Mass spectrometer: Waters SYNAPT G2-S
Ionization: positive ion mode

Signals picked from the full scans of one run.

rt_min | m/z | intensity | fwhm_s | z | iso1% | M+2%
0.38 | 207.101 | 4.4e5 | 7 | 1 | 12 | 1
0.38 | 351.131 | 4.1e5 | 8 | 1 | 18 | 3
0.38 | 329.149 | 1.4e5 | 7 | 1 | 21 | 3
0.38 | 179.070 | 1.2e5 | 7 | 1 | 11 | -
0.38 | 161.060 | 1.1e5 | 7 | 1 | 11 | -
0.38 | 367.105 | 9.2e4 | 8 | 1 | 20 | 10
0.38 | 133.065 | 8.1e4 | 7 | 1 | 12 | -
0.38 | 228.268 | 4.7e4 | 7 | 1 | 17 | -
0.38 | 151.075 | 4.0e4 | 7 | 1 | 12 | -
0.38 | 387.096 | 3.9e4 | 8 | 1 | 22 | 4
0.38 | 283.107 | 3.6e4 | 7 | 1 | 21 | -
0.38 | 453.166 | 3.5e4 | 8 | 1 | 26 | 12
0.38 | 256.299 | 3.2e4 | 7 | 1 | 19 | -
0.38 | 415.211 | 2.8e4 | 7 | 1 | 27 | 5
0.38 | 437.193 | 2.8e4 | 8 | 1 | 30 | 11
0.38 | 181.101 | 2.7e4 | 7 | 1 | 18 | -
0.38 | 708.560 | 2.5e4 | 9 | 1 | 43 | 11
0.38 | 123.081 | 2.5e4 | 7 | - | - | -
0.38 | 752.586 | 2.4e4 | 9 | 1 | 45 | 13
0.38 | 288.289 | 2.1e4 | 7 | 1 | 19 | -
0.38 | 403.070 | 1.9e4 | 9 | 1 | 20 | 10
0.38 | 664.534 | 1.8e4 | 8 | 1 | 43 | 10
0.38 | 796.612 | 1.8e4 | 9 | 1 | 50 | 16
0.38 | 103.054 | 1.5e4 | 7 | - | - | -
0.38 | 244.263 | 1.3e4 | 7 | 1 | 15 | -
0.38 | 119.086 | 1.2e4 | 8 | - | - | -
0.38 | 840.639 | 1.1e4 | 8 | 1 | 50 | 20
0.38 | 284.331 | 1.1e4 | 7 | 1 | 26 | -
0.38 | 309.278 | 1.1e4 | 11 | 1 | 20 | -
0.38 | 135.055 | 1.0e4 | 7 | - | - | -
0.38 | 570.420 | 9.6e3 | 7 | 1 | 56 | -
0.38 | 149.023 | 8.5e3 | 9 | - | - | -
0.38 | 365.112 | 8.5e3 | 7 | 1 | 24 | -
0.38 | 572.434 | 8.3e3 | 8 | 1 | 35 | -
0.38 | 616.461 | 8.2e3 | 8 | 1 | 40 | -
0.38 | 121.065 | 8.2e3 | 7 | - | - | -
0.38 | 316.320 | 8.1e3 | 8 | 1 | 25 | -
0.38 | 118.041 | 8.1e3 | 7 | - | - | -
0.38 | 105.070 | 8.0e3 | 8 | - | - | -
0.38 | 608.388 | 7.6e3 | 9 | 1 | 34 | -
0.38 | 135.080 | 7.2e3 | 7 | - | - | -
0.38 | 91.054 | 6.8e3 | 8 | - | - | -
0.38 | 704.513 | 6.7e3 | 7 | 1 | 40 | -
0.38 | 185.021 | 6.6e3 | 8 | - | - | -
0.38 | 520.331 | 6.6e3 | 7 | 1 | 32 | -
0.38 | 884.665 | 6.5e3 | 9 | 1 | 57 | 18
0.38 | 272.294 | 6.4e3 | 7 | 1 | 19 | -
0.38 | 371.227 | 6.3e3 | 8 | - | - | -
0.38 | 564.358 | 6.1e3 | 7 | 1 | 36 | -
0.38 | 166.077 | 5.5e3 | 8 | - | - | -
0.38 | 165.070 | 5.4e3 | 8 | - | - | -
0.38 | 459.279 | 5.4e3 | 8 | - | - | -
0.38 | 323.225 | 5.4e3 | 8 | 1 | 23 | -
0.38 | 503.305 | 4.9e3 | 8 | 1 | 50 | -
0.38 | 516.242 | 4.9e3 | 8 | 1 | 41 | -
0.38 | 430.388 | 4.9e3 | 9 | 1 | 39 | -
0.38 | 295.193 | 4.8e3 | 8 | - | - | -
0.38 | 108.057 | 4.6e3 | 7 | - | - | -
0.38 | 118.065 | 4.6e3 | 7 | - | - | -
0.38 | 484.383 | 4.5e3 | 7 | 1 | 36 | -
0.38 | 177.112 | 4.3e3 | 11 | - | - | -
0.38 | 445.367 | 4.2e3 | 9 | 1 | 30 | -
0.38 | 138.979 | 4.1e3 | 8 | - | - | -
0.38 | 327.201 | 4.0e3 | 8 | - | - | -
0.38 | 460.272 | 3.9e3 | 8 | - | - | -
0.38 | 702.499 | 3.7e3 | 7 | 1 | 72 | -
0.38 | 411.361 | 3.7e3 | 8 | 1 | 39 | -
0.38 | 556.441 | 3.6e3 | 7 | - | - | -
0.38 | 402.357 | 3.6e3 | 8 | - | - | -
0.38 | 427.356 | 3.6e3 | 9 | - | - | -
0.38 | 339.198 | 3.6e3 | 7 | - | - | -
0.38 | 591.355 | 3.4e3 | 9 | 1 | 46 | -
0.38 | 600.467 | 3.3e3 | 8 | - | - | -
0.38 | 652.409 | 3.3e3 | 9 | 1 | 35 | -
0.38 | 98.961 | 3.1e3 | 11 | - | - | -
0.38 | 413.101 | 3.1e3 | 7 | - | - | -
0.38 | 77.039 | 3.1e3 | 8 | - | - | -
0.38 | 311.166 | 3.1e3 | 7 | - | - | -
0.38 | 106.029 | 3.0e3 | 8 | - | - | -
0.38 | 144.081 | 3.0e3 | 7 | - | - | -
0.38 | 380.224 | 3.0e3 | 6 | - | - | -
0.38 | 512.415 | 2.8e3 | 7 | - | - | -
0.38 | 440.211 | 2.8e3 | 7 | - | - | -
0.38 | 311.293 | 2.7e3 | 9 | - | - | -
0.38 | 217.105 | 2.7e3 | 8 | - | - | -
0.38 | 352.193 | 2.6e3 | 8 | - | - | -
0.38 | 489.208 | 2.6e3 | 11 | - | - | -
0.38 | 332.330 | 2.5e3 | 7 | - | - | -
0.38 | 647.412 | 2.5e3 | 7 | - | - | -
0.38 | 726.446 | 2.5e3 | 8 | - | - | -
0.38 | 90.046 | 2.4e3 | 6 | - | - | -
0.38 | 696.436 | 2.3e3 | 7 | - | - | -
0.38 | 221.138 | 2.3e3 | 8 | - | - | -
0.38 | 746.524 | 2.2e3 | 7 | 1 | 54 | -
0.38 | 388.253 | 2.2e3 | 7 | - | - | -
0.38 | 110.984 | 2.2e3 | 6 | - | - | -
0.38 | 465.341 | 2.1e3 | 7 | - | - | -
0.38 | 304.284 | 2.1e3 | 7 | - | - | -
0.38 | 327.134 | 2.0e3 | 8 | - | - | -
0.38 | 511.271 | 2.0e3 | 10 | - | - | -
0.38 | 372.243 | 2.0e3 | 7 | - | - | -
0.38 | 643.349 | 1.9e3 | 9 | - | - | -
0.38 | 637.303 | 1.9e3 | 8 | - | - | -
0.38 | 490.282 | 1.9e3 | 7 | - | - | -
0.38 | 823.313 | 1.9e3 | 11 | - | - | -
0.38 | 709.466 | 1.9e3 | 6 | - | - | -
0.38 | 440.356 | 1.9e3 | 9 | - | - | -
0.38 | 423.331 | 1.9e3 | 7 | - | - | -
0.38 | 770.473 | 1.9e3 | 6 | - | - | -
0.38 | 383.200 | 1.8e3 | 7 | - | - | -
0.38 | 621.417 | 1.8e3 | 6 | - | - | -
0.38 | 266.172 | 1.8e3 | 7 | - | - | -
0.38 | 553.392 | 1.8e3 | 9 | - | - | -
0.38 | 679.403 | 1.7e3 | 6 | - | - | -
0.38 | 467.357 | 1.7e3 | 8 | - | - | -
0.38 | 678.479 | 1.7e3 | 10 | - | - | -
0.38 | 722.506 | 1.7e3 | 8 | - | - | -
0.38 | 836.590 | 1.7e3 | 8 | - | - | -
0.38 | 468.388 | 1.6e3 | 7 | - | - | -
0.38 | 383.086 | 1.6e3 | 7 | - | - | -
0.38 | 165.055 | 1.6e3 | 6 | - | - | -
0.38 | 584.473 | 1.6e3 | 8 | - | - | -
0.38 | 972.716 | 1.6e3 | 8 | - | - | -
0.38 | 760.577 | 1.5e3 | 6 | - | - | -
0.38 | 499.161 | 1.5e3 | 5 | - | - | -
0.38 | 311.138 | 1.5e3 | 7 | - | - | -
0.38 | 497.235 | 1.5e3 | 6 | - | - | -
0.38 | 342.238 | 1.5e3 | 5 | - | - | -
0.38 | 413.375 | 1.5e3 | 8 | - | - | -
0.38 | 540.447 | 1.5e3 | 6 | - | - | -
0.38 | 332.193 | 1.5e3 | 9 | - | - | -
0.38 | 241.068 | 1.4e3 | 12 | - | - | -
0.38 | 599.434 | 1.4e3 | 9 | - | - | -
0.38 | 100.957 | 1.4e3 | 12 | - | - | -
0.38 | 407.334 | 1.4e3 | 8 | - | - | -
0.38 | 668.617 | 1.4e3 | 12 | - | - | -
0.38 | 449.066 | 1.3e3 | 6 | - | - | -
0.38 | 175.148 | 1.3e3 | 11 | - | - | -
0.38 | 90.977 | 1.3e3 | 8 | - | - | -
0.38 | 195.123 | 1.3e3 | 12 | - | - | -
0.38 | 142.097 | 1.3e3 | 11 | - | - | -
0.38 | 502.373 | 1.3e3 | 9 | - | - | -
0.38 | 643.459 | 1.2e3 | 7 | - | - | -
0.38 | 409.344 | 1.2e3 | 8 | - | - | -
0.38 | 180.175 | 1.2e3 | 7 | - | - | -
0.38 | 163.148 | 1.2e3 | 7 | - | - | -
0.38 | 814.498 | 1.2e3 | 7 | - | - | -
0.38 | 288.921 | 1.2e3 | 7 | - | - | -
0.38 | 93.070 | 1.1e3 | 7 | - | - | -
0.38 | 312.325 | 1.1e3 | 10 | - | - | -
0.38 | 876.621 | 9.9e2 | 7 | - | - | -
0.40 | 338.341 | 2.7e4 | 9 | 1 | 25 | 5
0.40 | 227.200 | 2.6e4 | 9 | 1 | 19 | -
0.40 | 269.099 | 2.0e4 | 9 | 1 | 19 | -
0.40 | 341.304 | 1.9e4 | 9 | 1 | 24 | -
0.40 | 313.273 | 8.8e3 | 9 | 1 | 25 | -
0.40 | 271.263 | 4.9e3 | 5 | - | - | -
0.40 | 313.014 | 4.7e3 | 7 | - | - | -
0.40 | 97.969 | 4.6e3 | 9 | - | - | -
0.40 | 487.323 | 4.2e3 | 8 | - | - | -
0.40 | 531.350 | 4.2e3 | 7 | 1 | 34 | -
0.40 | 261.130 | 4.1e3 | 7 | - | - | -
0.40 | 393.208 | 4.0e3 | 8 | - | - | -
0.40 | 381.297 | 3.8e3 | 7 | - | - | -
0.40 | 437.235 | 3.7e3 | 7 | - | - | -
0.40 | 547.329 | 3.6e3 | 10 | 1 | 49 | -
0.40 | 305.156 | 3.6e3 | 8 | - | - | -
0.40 | 443.297 | 3.5e3 | 7 | - | - | -
0.40 | 349.182 | 3.4e3 | 7 | - | - | -
0.40 | 335.160 | 3.4e3 | 6 | - | - | -
0.40 | 575.376 | 3.2e3 | 8 | - | - | -
0.40 | 525.287 | 3.1e3 | 7 | - | - | -
0.40 | 481.261 | 3.1e3 | 8 | - | - | -
0.40 | 729.490 | 3.0e3 | 9 | 1 | 56 | -
0.40 | 285.094 | 2.8e3 | 8 | - | - | -
0.40 | 641.440 | 2.8e3 | 7 | - | - | -
0.40 | 321.315 | 2.7e3 | 9 | - | - | -
0.40 | 619.401 | 2.6e3 | 9 | - | - | -
0.40 | 569.313 | 2.5e3 | 7 | - | - | -
0.40 | 597.417 | 2.3e3 | 8 | - | - | -
0.40 | 429.372 | 2.3e3 | 9 | - | - | -
0.40 | 599.324 | 2.1e3 | 11 | - | - | -
0.40 | 613.340 | 2.1e3 | 6 | - | - | -
0.40 | 555.296 | 2.0e3 | 9 | - | - | -
0.40 | 817.541 | 2.0e3 | 10 | - | - | -
0.40 | 284.294 | 1.9e3 | 8 | - | - | -
0.40 | 379.702 | 1.9e3 | 6 | - | - | -
0.40 | 95.086 | 1.9e3 | 8 | - | - | -
0.40 | 353.266 | 1.8e3 | 4 | - | - | -
0.40 | 399.269 | 1.8e3 | 7 | - | - | -
0.40 | 533.363 | 1.7e3 | 5 | - | - | -
0.40 | 687.376 | 1.7e3 | 9 | - | - | -
0.40 | 79.054 | 1.7e3 | 8 | - | - | -
0.40 | 443.351 | 1.7e3 | 5 | - | - | -
0.40 | 245.078 | 1.6e3 | 7 | - | - | -
0.40 | 163.039 | 1.6e3 | 5 | - | - | -
0.40 | 365.156 | 1.6e3 | 7 | - | - | -
0.40 | 555.407 | 1.5e3 | 5 | - | - | -
0.40 | 577.391 | 1.5e3 | 6 | - | - | -
0.40 | 537.410 | 1.5e3 | 9 | - | - | -
